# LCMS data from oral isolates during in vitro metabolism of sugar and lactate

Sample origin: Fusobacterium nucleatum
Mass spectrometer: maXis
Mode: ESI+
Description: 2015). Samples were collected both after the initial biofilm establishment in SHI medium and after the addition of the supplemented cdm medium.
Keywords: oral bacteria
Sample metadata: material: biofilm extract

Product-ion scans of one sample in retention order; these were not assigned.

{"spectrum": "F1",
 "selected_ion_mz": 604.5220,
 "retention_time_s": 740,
 "ms2": [[604.5272, 100], [602.4888, 7], [583.4483, 8], [439.2846, 8], [420.8736, 10], [390.8991, 7], [376.9007, 7], [332.9486, 6], [323.2544, 15], [305.0551, 7], [300.9430, 7], [282.2769, 9], [236.9853, 7], [218.1147, 7], [215.0773, 7], [150.1235, 9], [143.0828, 8], [104.1066, 6]]}

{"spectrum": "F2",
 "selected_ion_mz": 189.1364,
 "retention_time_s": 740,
 "ms2": [[189.1366, 94], [174.1247, 19], [161.1002, 16], [160.1057, 5], [159.0857, 12], [150.1266, 20], [149.1208, 100], [139.0176, 18], [135.0984, 18], [134.0958, 38], [133.0773, 17], [128.9904, 20], [108.9012, 16]]}

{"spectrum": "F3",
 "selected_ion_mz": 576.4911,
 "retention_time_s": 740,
 "ms2": [[576.4915, 100], [574.3736, 11], [574.3312, 11], [573.3920, 12], [505.2173, 13], [489.3207, 14], [467.3410, 11], [440.3406, 17], [437.1848, 11], [420.9063, 10], [372.8854, 12], [369.3466, 11], [349.2713, 12], [288.9296, 12], [244.9776, 12], [239.2425, 10], [228.8877, 11], [226.9587, 10]]}

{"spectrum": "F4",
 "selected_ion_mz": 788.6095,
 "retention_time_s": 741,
 "ms2": [[788.6035, 13], [786.5823, 17], [740.4828, 8], [670.6851, 9], [664.3912, 7], [616.1656, 10], [573.3538, 8], [551.5066, 9], [478.3722, 8], [424.2242, 7], [263.2421, 7], [262.9193, 8], [227.9552, 11], [186.0703, 8], [185.0774, 10], [184.0711, 100], [158.9602, 8], [98.1037, 10]]}

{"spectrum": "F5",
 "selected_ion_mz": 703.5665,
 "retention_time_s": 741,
 "ms2": [[703.5686, 13], [701.5530, 13], [701.4813, 27], [564.5406, 11], [563.5385, 21], [562.4786, 11], [561.5235, 14], [500.1706, 9], [471.1132, 10], [427.1396, 11], [262.9225, 9], [198.9082, 10], [184.0719, 100], [175.0192, 10], [166.0617, 9], [149.1278, 10], [125.0027, 10], [107.0863, 9]]}

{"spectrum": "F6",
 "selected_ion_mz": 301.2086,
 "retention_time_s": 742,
 "ms2": [[301.2128, 100], [299.2743, 15], [299.1435, 17], [294.9622, 12], [285.1096, 13], [276.2573, 19], [272.1575, 16], [259.8690, 13], [259.2583, 12], [258.2473, 16], [257.2449, 12], [218.1794, 17], [208.1208, 16], [175.0298, 13], [158.1558, 9]]}

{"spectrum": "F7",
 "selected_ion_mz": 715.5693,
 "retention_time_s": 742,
 "ms2": [[715.5756, 5], [713.4584, 3], [645.0054, 7], [636.9737, 4], [573.4778, 4], [455.2828, 4], [424.9419, 3], [368.2498, 3], [365.3073, 3], [282.2870, 4], [185.0742, 5], [184.0721, 100], [177.1187, 4], [176.9996, 4], [150.9733, 4], [135.0013, 4], [133.0842, 3], [125.0010, 4]]}

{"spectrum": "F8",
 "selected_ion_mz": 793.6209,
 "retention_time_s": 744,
 "ms2": [[791.6336, 10], [409.3096, 29], [408.3113, 91], [362.3013, 12], [270.9768, 13], [267.1745, 13], [266.1720, 57], [251.1807, 22], [250.1763, 100], [248.1558, 13], [236.1603, 14], [222.1799, 12], [221.1726, 55], [220.1698, 15], [206.1506, 22], [192.1344, 13], [178.1198, 11], [122.0564, 14]]}

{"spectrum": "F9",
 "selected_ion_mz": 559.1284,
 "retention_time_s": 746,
 "ms2": [[559.1321, 100], [557.3217, 11], [556.3730, 12], [519.4880, 10], [429.7799, 12], [408.3115, 11], [287.9729, 13], [266.2730, 11], [258.2736, 10], [256.2603, 35], [248.1588, 13], [222.1244, 12], [174.9507, 11], [174.0384, 10], [173.0801, 31], [171.0608, 10], [134.9989, 9], [123.0919, 11]]}

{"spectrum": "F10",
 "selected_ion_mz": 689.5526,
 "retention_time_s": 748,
 "ms2": [[689.5522, 28], [687.5818, 12], [686.5956, 13], [670.0250, 12], [604.1358, 12], [554.1173, 13], [551.5123, 12], [549.5636, 13], [543.3156, 12], [414.8888, 13], [270.9832, 13], [263.1354, 15], [259.0385, 11], [185.0744, 26], [184.0743, 100], [177.0153, 13], [135.0003, 14], [116.8772, 15]]}

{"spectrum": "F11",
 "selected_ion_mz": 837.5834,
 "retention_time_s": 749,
 "ms2": [[837.5902, 100], [835.6646, 23], [834.5830, 16], [768.8017, 16], [754.5815, 24], [749.7834, 17], [702.8577, 16], [657.6166, 15], [555.4752, 16], [462.1281, 21], [448.2733, 16], [442.8247, 19], [412.9050, 16], [284.9213, 17], [258.2033, 16], [217.1224, 15], [213.1553, 16], [184.0705, 17]]}

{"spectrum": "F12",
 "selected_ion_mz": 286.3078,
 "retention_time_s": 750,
 "ms2": [[286.3105, 100], [284.2969, 27], [268.3034, 8], [221.0224, 7], [220.8715, 7], [217.8531, 7], [216.9200, 10], [177.1689, 8], [175.0350, 6], [148.0458, 11], [135.1169, 8], [135.0776, 16], [135.0059, 11], [122.0739, 12], [119.0843, 10], [113.1316, 12], [97.9893, 12], [93.0779, 14]]}

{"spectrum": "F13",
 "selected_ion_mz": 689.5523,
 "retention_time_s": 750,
 "ms2": [[689.5589, 31], [627.8295, 11], [605.5525, 17], [586.3745, 15], [585.2233, 12], [551.5204, 13], [550.4786, 14], [523.2553, 11], [508.8784, 11], [477.3235, 13], [463.1511, 12], [458.3196, 16], [437.9090, 11], [397.9424, 12], [392.2577, 15], [257.2064, 12], [198.9811, 19], [184.0718, 100]]}

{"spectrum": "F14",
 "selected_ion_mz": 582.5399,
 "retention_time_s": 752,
 "ms2": [[565.5356, 35], [564.5363, 36], [497.9875, 10], [326.3095, 11], [301.2905, 13], [300.2890, 38], [283.2808, 29], [282.2790, 100], [277.9070, 12], [270.9767, 10], [267.2093, 9], [264.9401, 10], [252.1313, 9], [216.1966, 13], [173.0710, 9], [158.9615, 11], [155.1788, 12], [105.0713, 12]]}

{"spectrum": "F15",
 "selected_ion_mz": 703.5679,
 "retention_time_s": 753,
 "ms2": [[703.5742, 35], [685.7106, 7], [685.5778, 6], [564.5358, 14], [563.5375, 14], [533.7927, 6], [502.4968, 6], [442.1216, 7], [430.9162, 7], [388.2556, 6], [299.1607, 6], [278.2888, 6], [265.9648, 6], [186.0794, 8], [184.0733, 100], [174.0753, 8], [124.9990, 11], [109.1038, 6]]}

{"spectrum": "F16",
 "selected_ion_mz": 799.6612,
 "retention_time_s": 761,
 "ms2": [[799.6561, 25], [797.4797, 12], [725.5692, 19], [679.3631, 10], [666.4744, 11], [662.9674, 12], [594.2821, 10], [542.4767, 12], [525.3530, 11], [502.4889, 10], [359.0247, 11], [335.2010, 10], [310.9200, 10], [200.9517, 14], [185.0735, 20], [184.0725, 100], [158.9606, 11], [124.9986, 14]]}

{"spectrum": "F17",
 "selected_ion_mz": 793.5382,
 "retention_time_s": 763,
 "ms2": [[793.5439, 25], [791.6128, 8], [790.6761, 9], [790.6221, 12], [727.5696, 25], [726.5596, 27], [725.5583, 100], [668.4897, 11], [667.4869, 15], [666.4832, 20], [605.5712, 9], [544.4915, 10], [543.4933, 33], [542.4922, 66], [454.2774, 8], [204.0839, 8], [186.0787, 9], [146.9828, 14]]}

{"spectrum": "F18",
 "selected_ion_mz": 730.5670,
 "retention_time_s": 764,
 "ms2": [[730.5605, 27], [728.5616, 31], [727.5600, 51], [726.5555, 100], [725.5639, 31], [667.4780, 25], [666.4935, 26], [590.5635, 14], [589.5477, 34], [586.5298, 11], [544.4944, 21], [543.4919, 13], [431.7305, 12], [284.2738, 12], [210.1877, 13], [184.0735, 63], [149.1305, 11], [147.9831, 12]]}

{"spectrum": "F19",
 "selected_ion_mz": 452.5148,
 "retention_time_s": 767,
 "ms2": [[452.5182, 100], [434.3604, 7], [411.4027, 7], [409.3466, 8], [397.3162, 6], [394.3109, 9], [385.2464, 7], [382.2950, 7], [293.2288, 7], [265.2808, 6], [243.2771, 6], [242.2847, 8], [228.2772, 7], [218.1269, 7], [211.9776, 10], [184.0725, 7], [180.9965, 8], [135.0015, 9]]}

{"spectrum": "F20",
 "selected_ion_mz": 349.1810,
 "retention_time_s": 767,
 "ms2": [[349.1846, 43], [347.2931, 6], [343.2871, 7], [343.2392, 6], [322.2581, 6], [296.1876, 7], [265.2708, 6], [264.2668, 81], [250.2518, 6], [208.2044, 6], [186.9622, 6], [184.8889, 7], [184.0722, 100], [166.0589, 6], [135.1102, 6], [124.9985, 6], [104.1088, 6], [96.0800, 7]]}

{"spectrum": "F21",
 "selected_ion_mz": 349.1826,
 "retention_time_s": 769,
 "ms2": [[349.1810, 23], [347.2549, 8], [331.3023, 6], [304.1592, 6], [290.8580, 4], [265.2709, 14], [264.2677, 77], [256.2640, 6], [240.2443, 7], [239.2428, 6], [223.8842, 5], [205.2056, 5], [197.9692, 5], [185.0698, 6], [184.0723, 100], [178.1640, 6], [124.9989, 13], [102.0919, 6]]}

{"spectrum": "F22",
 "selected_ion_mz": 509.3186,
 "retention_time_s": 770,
 "ms2": [[509.3184, 96], [507.4703, 81], [506.7894, 98], [506.4399, 84], [498.9302, 81], [488.4765, 98], [479.3528, 91], [474.3116, 77], [471.0102, 77], [467.3287, 100], [354.8995, 77], [341.1553, 82], [313.2719, 82], [297.2879, 91], [256.3012, 79], [252.2612, 100], [230.0668, 95], [168.0188, 93]]}

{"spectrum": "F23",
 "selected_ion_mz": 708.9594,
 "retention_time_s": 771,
 "ms2": [[708.9656, 100], [706.5837, 12], [705.5803, 76], [704.5724, 11], [687.5801, 5], [687.1189, 6], [672.4396, 5], [645.4713, 5], [401.2411, 7], [378.2625, 6], [296.9174, 5], [289.1500, 5], [216.9145, 5], [187.0812, 6], [186.0814, 18], [185.0762, 29], [184.0735, 88], [168.9592, 5]]}

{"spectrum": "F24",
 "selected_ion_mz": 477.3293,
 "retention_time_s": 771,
 "ms2": [[477.3331, 97], [475.4088, 27], [475.3235, 100], [474.3116, 24], [371.1968, 40], [364.9503, 27], [363.2869, 35], [342.3142, 35], [333.1234, 40], [270.9795, 40], [228.2742, 26], [226.9500, 34], [216.9263, 28], [193.0909, 29], [167.0760, 45], [135.0002, 34], [132.9834, 36], [107.0473, 26]]}

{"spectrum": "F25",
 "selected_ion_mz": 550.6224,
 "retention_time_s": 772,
 "ms2": [[550.6256, 100], [547.5231, 12], [547.4689, 14], [534.5062, 12], [513.2751, 12], [495.5884, 11], [438.0222, 13], [382.1820, 11], [366.9071, 16], [311.3023, 17], [298.3489, 19], [281.1483, 12], [270.9870, 13], [259.2377, 13], [238.1175, 16], [216.9292, 14], [192.9195, 15], [135.0084, 11]]}

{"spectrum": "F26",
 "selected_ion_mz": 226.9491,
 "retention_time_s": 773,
 "ms2": [[225.1390, 49], [211.1293, 100], [181.0927, 60], [158.9633, 78], [154.0654, 74], [145.9587, 46], [137.1139, 99], [129.1420, 49], [128.9633, 82], [125.9726, 85], [113.0958, 78], [98.0998, 60]]}

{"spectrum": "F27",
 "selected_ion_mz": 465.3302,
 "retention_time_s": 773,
 "ms2": [[465.3310, 100], [463.3248, 40], [450.4000, 8], [447.3682, 11], [447.3287, 10], [436.3034, 15], [412.8124, 15], [408.2517, 11], [407.2832, 12], [260.9483, 12], [243.2862, 10], [226.9529, 8], [203.0672, 14], [199.1948, 12], [194.9398, 13], [184.0697, 22], [181.0820, 13], [135.0027, 13]]}

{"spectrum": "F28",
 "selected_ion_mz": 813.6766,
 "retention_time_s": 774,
 "ms2": [[813.6826, 31], [766.3381, 3], [756.5573, 3], [727.5647, 3], [725.5549, 5], [653.6071, 3], [544.5049, 2], [542.4899, 7], [521.5141, 3], [508.3048, 3], [298.9477, 3], [293.2900, 3], [270.9807, 3], [226.9503, 5], [206.0561, 3], [185.0753, 7], [184.0725, 100], [150.1262, 3]]}

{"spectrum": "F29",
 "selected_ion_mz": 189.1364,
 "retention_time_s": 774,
 "ms2": [[189.1383, 100], [174.1070, 6], [164.9911, 9], [160.0991, 6], [159.0934, 7], [150.1213, 5], [149.1181, 33], [147.9323, 14], [134.0954, 18]]}

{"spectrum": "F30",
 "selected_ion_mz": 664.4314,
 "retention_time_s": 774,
 "ms2": [[664.4366, 100], [662.4250, 6], [661.4420, 6], [646.6469, 5], [644.9708, 5], [538.3412, 5], [496.4793, 6], [495.4479, 11], [457.8901, 5], [404.9291, 5], [365.2697, 6], [359.2092, 5], [312.2942, 5], [311.3032, 7], [273.1964, 5], [200.9543, 5], [134.9992, 5], [109.0977, 6]]}

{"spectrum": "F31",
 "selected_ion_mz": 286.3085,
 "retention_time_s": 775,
 "ms2": [[284.2957, 55], [284.1173, 74], [276.1661, 47], [270.1206, 49], [268.3050, 72], [252.2716, 100], [245.8986, 54], [201.1269, 70], [200.1318, 79], [187.1284, 86], [137.9588, 84], [97.1046, 59], [90.9794, 68]]}

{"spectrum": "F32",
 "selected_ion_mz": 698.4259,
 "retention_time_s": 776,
 "ms2": [[698.4355, 13], [696.4558, 12], [690.9175, 11], [666.4442, 10], [665.9485, 34], [665.4597, 14], [664.9471, 53], [664.4475, 100], [559.5265, 10], [543.5111, 10], [364.1581, 11], [313.2772, 18], [311.2687, 13], [256.2703, 11], [233.0840, 13], [226.9515, 17], [185.0789, 12], [184.0752, 73]]}

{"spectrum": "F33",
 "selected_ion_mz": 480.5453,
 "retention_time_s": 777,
 "ms2": [[478.3492, 100], [477.3530, 22], [477.2744, 22], [451.3275, 23], [414.3356, 22], [344.9336, 30], [268.0062, 38], [265.1239, 29], [256.8992, 24], [254.2965, 26], [243.9589, 30], [228.2785, 28], [216.9273, 31], [214.2010, 37], [211.1795, 23], [198.2305, 34], [192.0007, 31], [150.1334, 22]]}

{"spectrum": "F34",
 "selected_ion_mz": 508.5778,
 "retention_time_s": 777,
 "ms2": [[506.5703, 43], [506.4882, 73], [506.4293, 59], [505.5161, 40], [505.3371, 50], [497.3648, 44], [471.1419, 49], [465.3452, 41], [447.3323, 41], [421.2798, 100], [373.2823, 52], [341.9460, 43], [302.9346, 56], [271.1366, 43], [242.8876, 48], [242.2862, 55], [226.9543, 50], [135.0081, 64]]}

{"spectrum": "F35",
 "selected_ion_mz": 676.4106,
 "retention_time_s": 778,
 "ms2": [[673.4073, 19], [660.6792, 14], [643.4474, 23], [642.9474, 78], [642.4419, 100], [642.3067, 13], [641.9451, 14], [627.1293, 16], [620.9296, 13], [620.4501, 13], [613.6066, 16], [524.6231, 13], [362.9324, 14], [344.2371, 14], [305.1818, 13], [294.8917, 16], [285.2485, 24], [159.1253, 15]]}

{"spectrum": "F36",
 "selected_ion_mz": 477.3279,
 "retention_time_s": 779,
 "ms2": [[475.4033, 22], [475.3332, 100], [475.1350, 18], [474.3501, 30], [469.3913, 16], [437.0388, 24], [433.3456, 26], [418.3047, 25], [362.8793, 15], [342.8795, 13], [320.8782, 21], [284.1537, 22], [270.9868, 22], [256.3175, 39], [240.2723, 26], [216.9261, 18], [149.0688, 19], [135.0051, 53]]}

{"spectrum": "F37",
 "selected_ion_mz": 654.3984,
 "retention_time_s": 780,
 "ms2": [[652.4445, 14], [651.4351, 13], [650.7527, 12], [650.6309, 12], [621.9150, 37], [621.4255, 42], [620.9198, 52], [620.8605, 12], [620.4158, 100], [616.2043, 19], [598.4016, 16], [516.9123, 12], [483.8347, 12], [270.9774, 18], [265.2771, 12], [244.9797, 16], [239.9633, 13], [158.9672, 12]]}

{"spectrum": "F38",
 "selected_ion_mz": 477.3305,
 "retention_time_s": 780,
 "ms2": [[477.3374, 100], [475.4964, 12], [475.4313, 10], [475.3267, 66], [473.6711, 17], [454.8213, 24], [435.2365, 13], [434.3526, 22], [415.3564, 15], [387.2217, 17], [372.9284, 24], [270.9828, 15], [244.9058, 13], [190.9666, 16], [184.8908, 12], [135.0076, 19], [132.9848, 26], [107.0506, 18]]}

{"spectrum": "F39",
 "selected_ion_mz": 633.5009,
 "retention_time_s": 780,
 "ms2": [[633.5103, 53], [631.4998, 38], [631.4013, 27], [631.2881, 18], [630.8531, 19], [600.2609, 20], [599.8993, 26], [599.4137, 63], [598.9005, 100], [598.4074, 87], [598.2294, 22], [500.8580, 19], [430.9177, 19], [362.9258, 40], [341.2105, 23], [257.9252, 20], [254.2435, 23], [226.9530, 19]]}

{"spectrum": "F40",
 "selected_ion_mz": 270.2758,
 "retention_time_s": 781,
 "ms2": [[270.2783, 100], [267.7731, 8], [228.1421, 8], [157.0967, 8], [135.0049, 8], [98.0960, 8]]}

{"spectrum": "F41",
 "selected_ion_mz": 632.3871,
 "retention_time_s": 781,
 "ms2": [[629.7653, 10], [629.4443, 13], [628.7599, 8], [600.9097, 8], [600.4089, 14], [599.9479, 8], [599.3998, 26], [599.1954, 9], [598.9020, 63], [598.3965, 100], [576.8824, 9], [494.4200, 8], [404.9376, 7], [364.2059, 7], [352.2205, 7], [270.9808, 9], [226.9504, 17], [158.9639, 11]]}

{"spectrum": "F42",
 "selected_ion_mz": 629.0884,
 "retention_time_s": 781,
 "ms2": [[627.4376, 15], [626.4109, 10], [599.4006, 16], [598.9020, 36], [598.4002, 100], [576.3854, 13], [561.3196, 12], [488.8705, 13], [479.3621, 18], [472.8915, 11], [354.2328, 11], [345.2409, 14], [345.2113, 10], [339.1553, 11], [284.9120, 11], [281.1620, 12], [270.1983, 11], [177.1773, 17]]}

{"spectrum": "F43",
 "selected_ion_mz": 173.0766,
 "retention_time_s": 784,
 "ms2": [[173.0765, 100], [161.9706, 7], [160.1035, 12], [153.9346, 11], [134.0919, 6], [107.9697, 9]]}

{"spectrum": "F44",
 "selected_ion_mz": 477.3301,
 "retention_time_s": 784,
 "ms2": [[477.3306, 100], [475.3257, 63], [474.3029, 7], [460.3295, 7], [459.3320, 7], [436.2870, 8], [419.2834, 8], [364.8971, 7], [363.2262, 7], [321.1835, 7], [256.3012, 7], [241.2696, 7], [226.9530, 7], [188.0686, 8], [158.9604, 8], [149.0600, 8], [147.0428, 7], [135.0020, 9]]}

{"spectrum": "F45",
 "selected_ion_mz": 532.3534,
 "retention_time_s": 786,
 "ms2": [[532.3585, 100], [529.3987, 2], [508.3325, 2], [493.3217, 2], [492.4749, 1], [489.6964, 2], [488.4816, 1], [487.3915, 1], [467.3078, 1], [465.2169, 2], [463.3624, 2], [462.8956, 2], [396.9263, 2], [332.7171, 1], [264.2707, 2], [254.1458, 1], [226.9521, 2], [135.0030, 1]]}

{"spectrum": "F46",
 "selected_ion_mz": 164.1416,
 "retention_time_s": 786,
 "ms2": [[164.1438, 100], [162.1098, 6], [150.1162, 6], [149.1196, 24], [148.1109, 20], [147.1082, 5], [146.0937, 10], [138.0924, 4], [136.1063, 8], [135.1036, 52], [134.0963, 38], [121.0939, 5], [120.0768, 5], [119.0738, 4], [109.0978, 4], [107.0689, 6], [106.0695, 3], [93.0648, 4]]}

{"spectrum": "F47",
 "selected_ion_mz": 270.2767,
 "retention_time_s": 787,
 "ms2": [[270.2781, 100], [255.0668, 9], [238.1394, 10], [214.1246, 7], [200.9518, 7], [135.0017, 20], [132.9840, 10]]}

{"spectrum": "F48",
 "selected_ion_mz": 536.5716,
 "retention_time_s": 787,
 "ms2": [[536.5769, 100], [534.3671, 17], [534.3326, 8], [533.8571, 18], [533.4814, 11], [533.3704, 22], [532.8885, 12], [532.8533, 8], [531.2313, 8], [496.8216, 9], [494.3405, 7], [450.3586, 8], [366.2675, 7], [352.3662, 9], [285.2963, 8], [284.2915, 8], [271.3249, 10], [135.0017, 8]]}

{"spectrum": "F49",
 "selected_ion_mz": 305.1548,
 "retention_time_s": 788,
 "ms2": [[305.1560, 100], [302.8972, 7], [301.7449, 5], [300.3602, 5], [152.9830, 7], [152.0244, 8]]}

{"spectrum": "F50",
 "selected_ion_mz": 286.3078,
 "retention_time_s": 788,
 "ms2": [[286.3112, 100], [284.2992, 9], [268.3072, 10], [231.0822, 6], [217.0699, 5], [215.8898, 7], [185.1298, 6], [173.0766, 8]]}

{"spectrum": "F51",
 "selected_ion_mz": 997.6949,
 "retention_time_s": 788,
 "ms2": [[997.6981, 100], [994.4716, 8], [932.7490, 7], [794.5087, 8], [751.8296, 7], [725.5679, 27], [670.8407, 8], [667.4840, 9], [660.8420, 9], [552.9947, 7], [542.4770, 10], [461.2137, 9], [431.9207, 8], [364.9009, 8], [359.2168, 9], [316.9673, 7], [243.9417, 8], [226.9497, 13]]}

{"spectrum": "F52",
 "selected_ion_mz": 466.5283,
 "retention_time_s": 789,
 "ms2": [[466.5308, 100], [464.5193, 9], [464.3341, 9], [454.1121, 11], [451.3511, 11], [445.7157, 9], [330.9910, 12], [329.0350, 8], [329.0097, 11], [265.9781, 8], [243.2958, 18], [242.2807, 12], [242.2413, 8], [224.2328, 9], [217.0992, 15], [216.9175, 9], [152.0662, 8], [134.9992, 10]]}

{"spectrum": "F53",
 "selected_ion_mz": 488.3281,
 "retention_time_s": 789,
 "ms2": [[488.3332, 100], [486.7146, 3], [486.3749, 3], [480.1509, 3], [449.3495, 3], [447.3538, 3], [446.3552, 4], [445.3398, 3], [286.9513, 3], [281.9333, 4], [254.1552, 3], [243.1158, 3], [228.2352, 3], [226.9543, 4], [221.1354, 3], [216.9235, 3], [158.9621, 3], [135.0016, 3]]}

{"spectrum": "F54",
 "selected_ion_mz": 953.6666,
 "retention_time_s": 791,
 "ms2": [[953.6760, 100], [925.3431, 8], [921.1221, 7], [793.5001, 6], [746.5029, 8], [741.0480, 6], [735.7697, 6], [626.5404, 6], [609.8845, 6], [552.3542, 6], [518.9046, 6], [511.5637, 6], [459.8859, 13], [375.9478, 6], [358.8400, 7], [348.0570, 7], [174.9565, 7], [124.9941, 7]]}

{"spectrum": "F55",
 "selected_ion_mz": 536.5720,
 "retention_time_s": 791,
 "ms2": [[536.5763, 100], [534.4378, 15], [521.5237, 10], [520.5007, 17], [520.4154, 9], [495.1947, 9], [470.8725, 9], [439.4067, 12], [284.2932, 17], [264.2688, 27], [260.9519, 10], [244.9782, 11], [200.1147, 10], [184.0052, 9], [182.0531, 9], [158.9631, 14], [135.0018, 9], [129.9872, 9]]}

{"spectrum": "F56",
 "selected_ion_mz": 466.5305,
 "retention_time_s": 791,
 "ms2": [[466.5350, 100], [464.3578, 7], [464.2452, 8], [463.3618, 9], [400.8191, 8], [386.9869, 7], [379.2622, 7], [359.1982, 9], [276.1587, 10], [271.3150, 8], [270.9850, 13], [265.9654, 10], [262.9420, 8], [242.2787, 8], [242.2477, 8], [184.0700, 8], [175.9530, 8], [135.0016, 7]]}

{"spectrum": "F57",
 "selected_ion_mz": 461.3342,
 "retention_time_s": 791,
 "ms2": [[459.3270, 100], [454.7786, 19], [447.2974, 29], [446.3508, 22], [431.2885, 23], [431.2555, 19], [419.2920, 31], [378.9948, 26], [354.9861, 28], [322.8624, 25], [256.9838, 20], [229.1985, 29], [226.9443, 29], [217.0760, 27], [216.9221, 35], [206.8914, 21], [204.1837, 43], [180.1114, 26]]}

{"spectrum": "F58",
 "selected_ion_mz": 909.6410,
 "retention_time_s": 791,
 "ms2": [[909.6474, 100], [907.5098, 5], [905.9337, 5], [725.5609, 5], [554.4658, 5], [522.5866, 5], [495.5912, 5], [265.9557, 5], [258.9753, 5], [250.0522, 5], [226.9518, 7], [206.0249, 6], [158.9660, 5], [150.1337, 9], [146.9826, 5], [135.0687, 6], [127.0384, 6], [107.9678, 6]]}

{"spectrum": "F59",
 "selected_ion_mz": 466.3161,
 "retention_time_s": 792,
 "ms2": [[466.3187, 100], [464.5165, 11], [464.4306, 5], [464.3553, 7], [464.3007, 5], [463.3607, 17], [458.4058, 5], [455.3557, 5], [372.2292, 5], [270.9829, 4], [264.9341, 5], [260.9411, 6], [256.2981, 5], [242.2809, 5], [228.2652, 6], [208.0264, 5], [198.9816, 5], [135.0028, 5]]}

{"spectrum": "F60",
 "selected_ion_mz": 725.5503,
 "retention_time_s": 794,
 "ms2": [[725.5561, 100], [668.5041, 7], [666.4852, 10], [660.5967, 8], [588.5243, 7], [587.5267, 8], [544.4879, 6], [543.4958, 20], [542.4916, 58], [453.2683, 8], [390.2679, 9], [311.2917, 7], [282.9264, 7], [218.9123, 7], [150.1286, 21], [146.9808, 49], [121.1057, 9], [95.0896, 7]]}

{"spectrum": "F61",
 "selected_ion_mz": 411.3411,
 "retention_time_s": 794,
 "ms2": [[411.3434, 100], [409.3343, 11], [408.3283, 8], [405.3297, 11], [393.2838, 11], [393.2523, 8], [372.3403, 10], [369.2629, 8], [363.3058, 8], [269.8578, 10], [269.0672, 9], [250.1824, 9], [216.9203, 10], [214.9667, 12], [205.1914, 8], [184.0697, 11], [119.0823, 8], [113.0958, 11]]}

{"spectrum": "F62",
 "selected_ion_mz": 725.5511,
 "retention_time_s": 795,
 "ms2": [[725.5566, 100], [723.4850, 6], [722.6520, 11], [717.5712, 6], [667.4711, 12], [666.4843, 13], [590.8950, 6], [587.5267, 7], [543.5000, 23], [542.4880, 25], [371.8911, 6], [270.9738, 5], [226.9580, 7], [203.1836, 5], [151.1521, 5], [150.1286, 21], [146.9811, 14], [109.0997, 5]]}

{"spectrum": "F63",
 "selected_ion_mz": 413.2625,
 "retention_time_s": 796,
 "ms2": [[413.2646, 100], [411.4764, 16], [411.3453, 6], [410.4703, 7], [410.3859, 3], [410.3335, 2], [410.0674, 3], [397.2128, 5], [328.3133, 4], [320.2924, 3], [301.1355, 7], [282.9498, 2], [257.0664, 3], [242.9169, 2], [191.0773, 3], [189.0158, 7], [175.9501, 4], [171.0116, 3]]}

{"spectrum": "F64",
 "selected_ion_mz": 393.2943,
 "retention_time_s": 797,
 "ms2": [[393.2972, 100], [391.3129, 9], [391.1948, 8], [371.2658, 12], [338.0232, 7], [321.3083, 10], [265.2710, 9], [264.2671, 9], [226.2549, 10], [197.9749, 12], [185.8941, 12], [184.0751, 10], [151.0298, 10], [150.0311, 8], [149.0252, 23], [145.0945, 7], [132.9811, 11], [109.0997, 10]]}

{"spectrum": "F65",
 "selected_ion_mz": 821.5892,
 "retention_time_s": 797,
 "ms2": [[821.5942, 100], [762.6182, 8], [756.5517, 8], [639.5839, 14], [536.5723, 9], [482.3203, 11], [481.3627, 10], [407.8619, 9], [366.8194, 9], [361.3472, 11], [360.3227, 8], [349.1193, 9], [284.1429, 8], [234.0535, 12], [217.0992, 8], [185.0756, 9], [184.0727, 13], [135.0038, 9]]}

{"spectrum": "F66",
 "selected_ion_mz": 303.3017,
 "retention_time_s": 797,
 "ms2": [[301.1436, 61], [287.1634, 65], [285.1569, 78], [240.1576, 100], [211.1525, 71], [201.0418, 80], [154.0828, 65], [117.9751, 93]]}

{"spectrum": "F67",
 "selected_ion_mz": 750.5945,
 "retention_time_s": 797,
 "ms2": [[750.5932, 17], [747.5978, 13], [747.5651, 16], [747.5233, 19], [568.5059, 15], [495.2915, 15], [415.2748, 18], [414.2643, 36], [413.2646, 100], [354.8770, 11], [302.1460, 12], [301.1450, 25], [226.9503, 14], [189.0127, 11], [184.0733, 19], [158.9654, 11], [150.1310, 11], [135.0023, 12]]}

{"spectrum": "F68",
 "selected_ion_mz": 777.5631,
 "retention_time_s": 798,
 "ms2": [[777.5684, 100], [775.6266, 5], [775.6089, 6], [775.5316, 5], [774.6492, 6], [774.5225, 4], [726.5700, 4], [706.8370, 4], [689.6040, 4], [463.3573, 4], [456.8216, 4], [439.3416, 6], [314.1882, 5], [257.2706, 4], [199.9764, 4], [184.0766, 9], [162.0541, 4], [152.1029, 4]]}

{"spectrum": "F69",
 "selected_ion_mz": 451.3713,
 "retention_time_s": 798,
 "ms2": [[451.3730, 100], [449.4079, 17], [449.3354, 28], [449.2645, 20], [413.2633, 34], [410.3132, 28], [381.2932, 18], [369.1748, 14], [313.1977, 15], [282.2856, 13], [270.9738, 16], [264.8626, 16], [229.2704, 15], [211.1322, 12], [200.2411, 12], [184.1291, 11], [161.0953, 17], [143.0876, 19]]}

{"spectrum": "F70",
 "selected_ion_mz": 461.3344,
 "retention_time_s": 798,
 "ms2": [[461.3381, 100], [459.5054, 10], [459.3180, 24], [458.8358, 10], [458.4757, 13], [458.3074, 9], [442.8210, 10], [423.3232, 8], [394.2118, 9], [393.2048, 8], [336.9189, 9], [326.9155, 10], [324.9106, 8], [321.3082, 8], [243.9478, 12], [175.0405, 14], [173.0738, 10], [135.0060, 11]]}

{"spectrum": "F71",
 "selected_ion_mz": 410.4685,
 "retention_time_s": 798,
 "ms2": [[410.4683, 100], [408.3241, 5], [366.2134, 7], [301.1367, 10], [297.8989, 4], [278.2092, 6], [264.2658, 9], [216.9269, 7], [214.2543, 7], [208.0263, 5], [207.2118, 8], [185.0739, 7], [184.0735, 9], [175.9501, 4], [150.1285, 5], [136.0069, 4], [135.1078, 7], [129.9892, 6]]}

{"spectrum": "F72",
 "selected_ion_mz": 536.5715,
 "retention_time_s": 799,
 "ms2": [[536.5748, 100], [534.5416, 5], [534.5018, 10], [533.8435, 7], [514.0822, 6], [497.2982, 6], [496.3039, 10], [495.2974, 10], [494.3428, 10], [471.3339, 6], [469.3398, 5], [447.9366, 6], [403.8683, 6], [284.2973, 10], [264.2702, 11], [236.1406, 9], [216.9232, 5], [182.1898, 5]]}

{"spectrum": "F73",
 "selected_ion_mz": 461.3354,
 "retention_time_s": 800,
 "ms2": [[461.3376, 100], [459.3774, 11], [459.3223, 28], [458.4266, 10], [458.2946, 15], [423.3109, 10], [413.3382, 13], [405.3615, 13], [393.8838, 15], [393.2876, 11], [380.9727, 11], [327.0018, 10], [290.1693, 13], [279.2093, 11], [259.1318, 10], [235.1325, 10], [191.9944, 9], [174.0150, 10]]}

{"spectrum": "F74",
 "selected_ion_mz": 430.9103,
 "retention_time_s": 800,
 "ms2": [[429.3003, 10], [428.2264, 13], [391.3088, 9], [388.2911, 15], [362.9150, 14], [360.3263, 9], [303.8642, 10], [297.2809, 9], [227.9554, 10], [227.0038, 13], [226.9519, 100], [184.1534, 7], [158.9622, 19]]}
